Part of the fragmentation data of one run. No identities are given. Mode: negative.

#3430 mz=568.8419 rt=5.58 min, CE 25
132.033 32
215.171 62
269.157 28
278.917 33
296.885 100
363.960 31

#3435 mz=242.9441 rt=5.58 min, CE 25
146.961 27
174.956 100

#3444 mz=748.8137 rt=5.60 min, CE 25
112.985 93
146.106 48
150.014 62
163.007 47
217.927 56
278.915 60
366.680 49
408.874 100
476.859 88

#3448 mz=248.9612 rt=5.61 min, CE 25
112.985 100
180.912 12
180.924 7

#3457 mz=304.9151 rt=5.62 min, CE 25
146.961 18
174.956 100
304.914 3

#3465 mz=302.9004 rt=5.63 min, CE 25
79.273 6
166.924 100
174.956 19
213.638 11
213.663 21

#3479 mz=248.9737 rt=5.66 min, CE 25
112.985 100
180.912 14
180.924 6
248.974 89

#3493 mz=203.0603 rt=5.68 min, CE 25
114.938 7
118.966 9
156.999 6
158.998 4
161.013 100
203.060 23

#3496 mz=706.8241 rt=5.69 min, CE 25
112.985 45
174.956 30
195.091 19
213.753 38
213.776 42
304.915 100
315.085 22
315.764 18
337.208 19
357.234 18
434.874 86

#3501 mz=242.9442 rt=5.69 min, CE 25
146.961 27
174.956 100

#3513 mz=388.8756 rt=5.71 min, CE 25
146.961 14
174.956 100
184.950 20
217.239 13
252.909 26

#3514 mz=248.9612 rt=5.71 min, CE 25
112.985 100
180.912 13
180.924 6

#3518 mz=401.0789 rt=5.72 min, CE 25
112.985 100
129.975 11
180.974 17
248.908 12
248.961 10
256.289 10
264.876 13
264.940 20
313.099 25
331.110 40
357.091 39

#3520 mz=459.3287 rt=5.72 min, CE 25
112.985 4
174.956 5
214.200 5
214.221 11
254.921 6
265.042 4
431.659 4
459.329 100

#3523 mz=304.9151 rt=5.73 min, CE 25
146.961 17
174.956 100
304.915 4

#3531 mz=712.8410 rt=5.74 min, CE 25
81.967 9
89.995 8
112.985 19
174.955 14
176.033 9
304.915 100
372.905 23
440.831 9
440.895 12

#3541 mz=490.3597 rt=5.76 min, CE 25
76.954 8
84.947 8
114.034 8
218.983 12
273.945 9
424.472 9
490.357 100

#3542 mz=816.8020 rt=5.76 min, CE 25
112.985 87
123.859 51
301.901 100
408.873 87
476.868 57
745.160 68

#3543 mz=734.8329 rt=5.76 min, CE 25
104.095 45
112.985 100
153.139 50
174.956 78
242.944 91
354.854 51
394.902 73

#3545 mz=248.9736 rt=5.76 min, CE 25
112.985 100
180.912 12
180.923 6
248.974 77

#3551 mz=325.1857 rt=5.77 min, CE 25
93.940 5
100.896 4
104.953 6
126.905 8
144.904 5
146.961 7
174.955 10
188.948 5
189.009 27
325.184 100

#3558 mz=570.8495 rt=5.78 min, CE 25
174.956 40
215.951 12
304.915 100
374.842 9
434.874 26
434.961 11
540.121 9

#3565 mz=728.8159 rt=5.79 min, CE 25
76.058 40
112.985 81
304.916 100
317.074 45
344.222 34
388.886 37

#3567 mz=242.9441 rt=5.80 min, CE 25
146.961 25
174.956 100

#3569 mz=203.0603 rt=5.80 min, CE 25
114.938 7
118.966 11
156.998 7
158.997 4
161.013 100
203.060 23

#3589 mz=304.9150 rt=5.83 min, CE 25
146.961 17
174.956 100
304.915 4

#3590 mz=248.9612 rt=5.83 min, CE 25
112.985 100
180.912 11
180.923 6
180.973 3

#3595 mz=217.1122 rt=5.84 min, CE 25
86.086 6
87.007 9
96.959 17
119.932 7
120.954 11
123.912 7
127.870 21
132.923 7
133.018 10
146.960 35
148.949 28
148.958 20
154.898 7
159.860 21
170.882 9
175.065 100
217.113 16

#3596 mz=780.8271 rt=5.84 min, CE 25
112.984 45
174.956 31
215.106 47
285.782 25
304.917 100
369.812 22
372.905 28
713.442 24

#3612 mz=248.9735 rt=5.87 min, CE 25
112.985 100
180.912 11
180.923 7
180.972 3
248.974 86

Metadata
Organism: Homo sapiens
Acquired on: ABI Sciex 6600 TripleTOF
Study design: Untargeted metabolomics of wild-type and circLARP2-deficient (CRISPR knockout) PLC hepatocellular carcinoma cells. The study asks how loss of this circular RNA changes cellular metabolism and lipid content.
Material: Cultured cells
Strain: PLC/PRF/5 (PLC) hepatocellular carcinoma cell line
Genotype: wild type
Run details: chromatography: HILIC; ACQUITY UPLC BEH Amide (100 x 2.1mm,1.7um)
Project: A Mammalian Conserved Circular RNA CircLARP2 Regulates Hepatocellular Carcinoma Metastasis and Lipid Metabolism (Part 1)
